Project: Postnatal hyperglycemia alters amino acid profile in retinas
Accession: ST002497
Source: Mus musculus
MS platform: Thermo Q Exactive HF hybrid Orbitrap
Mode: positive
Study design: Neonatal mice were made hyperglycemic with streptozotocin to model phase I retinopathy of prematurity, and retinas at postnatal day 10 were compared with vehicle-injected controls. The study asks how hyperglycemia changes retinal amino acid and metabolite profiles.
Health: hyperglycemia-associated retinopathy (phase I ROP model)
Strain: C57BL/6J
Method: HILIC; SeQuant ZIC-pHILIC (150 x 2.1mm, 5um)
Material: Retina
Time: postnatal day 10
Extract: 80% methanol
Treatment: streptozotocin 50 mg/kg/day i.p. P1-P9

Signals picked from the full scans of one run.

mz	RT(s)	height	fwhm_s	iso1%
128.0621	176	4.7e4	7	-
187.1439	177	3.7e5	11	-
258.1157	177	3.0e5	14	-
361.9857	177	2.1e5	32	-
268.2113	177	1.9e5	11	-
204.1051	177	1.9e5	11	-
360.9777	177	1.7e5	28	-
398.2747	177	1.6e5	12	-
211.1327	177	1.5e5	27	-
544.3396	177	1.3e5	21	-
152.0261	177	1.3e5	11	-
454.2925	177	1.1e5	18	-
195.1379	177	8.9e4	26	-
182.1175	177	8.7e4	17	-
223.1328	177	8.3e4	20	-
317.1891	177	8.1e4	9	-
373.3140	177	7.9e4	15	-
462.2884	177	7.5e4	7	-
290.0742	177	7.4e4	12	-
237.0915	177	6.9e4	12	-
315.1369	177	6.7e4	10	-
262.1225	177	6.5e4	16	-
438.2979	177	5.9e4	14	-
319.2265	177	4.9e4	15	-
222.1125	179	4.2e5	12	16
358.9796	179	3.2e5	31	-
224.0194	179	2.3e5	14	-
220.1445	179	1.9e5	13	-
180.1594	179	1.6e5	11	-
196.1444	179	1.5e5	9	-
189.0464	179	1.4e5	11	-
216.1956	179	1.4e5	17	-
163.0308	179	1.3e5	14	-
494.3241	179	1.3e5	17	-
279.1334	179	1.2e5	13	-
165.0466	179	1.0e5	14	-
518.3219	179	1.0e5	19	-
395.3382	179	9.5e4	9	-
260.1854	179	9.1e4	15	-
186.1488	179	8.8e4	15	-
226.1931	179	8.6e4	21	-
337.2370	179	8.4e4	26	-
219.1380	179	8.1e4	20	-
137.0961	179	7.7e4	13	-
234.1491	179	7.5e4	12	-
213.1055	179	7.5e4	13	-
151.0307	179	6.9e4	12	-
199.1440	179	6.5e4	23	-
245.1428	179	6.5e4	10	-
86.0065	179	6.4e4	10	-
227.1752	179	6.4e4	20	-
140.1069	179	6.1e4	9	-
461.6220	179	5.6e4	15	-
165.0278	179	5.6e4	7	-
225.1594	179	3.9e4	9	-
218.1385	180	2.5e5	13	-
370.2948	180	2.4e5	16	30
172.1463	180	2.2e5	12	-
89.0715	180	1.9e5	12	-
192.1017	180	1.2e5	13	-
199.1326	180	1.1e5	17	-
408.2413	180	9.3e4	8	-
165.0101	180	9.0e4	14	-
227.1640	180	6.9e4	31	-
360.0605	180	6.6e4	9	-
325.2220	180	6.5e4	10	-
248.0740	180	5.9e4	13	-
158.0747	180	5.6e4	10	-
151.1117	180	5.4e4	21	-
214.1437	180	5.1e4	29	-
72.0451	180	4.8e4	18	-
416.3366	180	4.2e4	14	-
133.8415	180	4.0e4	8	-
218.0813	180	3.5e4	8	-
372.3105	182	4.2e5	16	-
183.1015	182	3.9e5	12	13
254.0940	182	3.0e5	13	15
369.3513	182	2.0e5	21	-
214.1571	182	1.5e5	10	-
368.2793	182	1.4e5	14	-
468.3082	182	1.4e5	13	-
185.1282	182	1.4e5	13	-
145.1335	182	1.3e5	10	-
257.1061	182	1.1e5	12	-
95.0861	182	1.1e5	19	-
253.0462	182	1.1e5	8	-
224.0914	182	9.4e4	10	-
147.0950	182	9.1e4	9	-
341.2911	182	9.0e4	6	-
132.0114	182	7.1e4	10	-
241.0314	182	6.9e4	15	-
360.9910	182	6.9e4	24	-
220.1329	182	6.6e4	20	-
99.0809	182	6.3e4	8	-
204.1381	182	5.7e4	21	-
144.1020	182	5.7e4	23	-
237.1692	182	5.5e4	8	-
190.1226	182	5.3e4	8	-
90.0556	182	5.2e4	63	-
388.2691	182	4.9e4	18	-
